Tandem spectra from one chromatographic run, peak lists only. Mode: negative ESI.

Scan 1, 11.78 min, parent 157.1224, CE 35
68.024:2 69.027:3 74.992:5 78.958:6 90.970:100 113.060:4 133.017:3 134.972:2 157.122:77

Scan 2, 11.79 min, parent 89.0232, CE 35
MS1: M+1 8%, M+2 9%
59.012:35 74.986:13 74.990:100 75.961:15 78.884:11

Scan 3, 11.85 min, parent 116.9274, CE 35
60.992:23 72.969:8 73.028:13 74.993:9 90.970:2 99.008:2 99.925:21 116.927:100

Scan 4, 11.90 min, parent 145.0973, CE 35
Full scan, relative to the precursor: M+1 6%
56.995:6 60.992:1 74.948:1 83.049:1 100.984:1 101.023:1 101.059:1 145.097:100

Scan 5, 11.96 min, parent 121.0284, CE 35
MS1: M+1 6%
74.996:1 79.956:2 81.884:2 93.033:7 94.992:19 121.028:100

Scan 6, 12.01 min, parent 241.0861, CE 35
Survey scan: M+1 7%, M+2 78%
73.892:2 109.039:4 145.097:100 162.892:3 214.909:3 223.048:3 225.023:4

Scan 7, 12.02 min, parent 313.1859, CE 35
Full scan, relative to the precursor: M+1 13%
145.097:100

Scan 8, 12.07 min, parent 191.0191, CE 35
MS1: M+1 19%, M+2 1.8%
57.033:4 85.028:30 87.008:57 111.008:100 129.018:8 154.997:2 191.019:8

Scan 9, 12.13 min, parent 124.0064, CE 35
79.956:57 85.997:19 87.924:20 124.006:100

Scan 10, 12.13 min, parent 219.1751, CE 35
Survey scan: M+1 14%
99.970:1 145.097:1 145.976:1 200.943:1 215.035:3 219.175:100

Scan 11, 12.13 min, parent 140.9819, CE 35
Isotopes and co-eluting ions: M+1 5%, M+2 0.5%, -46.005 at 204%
74.993:10 112.987:58 140.982:100

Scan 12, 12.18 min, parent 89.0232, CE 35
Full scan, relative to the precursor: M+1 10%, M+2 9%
73.010:10 75.029:3 87.007:3 89.023:100

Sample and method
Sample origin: Mus musculus
Acquired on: Thermo Q Exactive Orbitrap
Health: diabetic pregnancy (hyperglycemic)
Treatment: 13C-glucose infusion of dam for 3 hours
Time: embryonic day 10
Material: fetal heart
Genotype: Akita diabetic dam
This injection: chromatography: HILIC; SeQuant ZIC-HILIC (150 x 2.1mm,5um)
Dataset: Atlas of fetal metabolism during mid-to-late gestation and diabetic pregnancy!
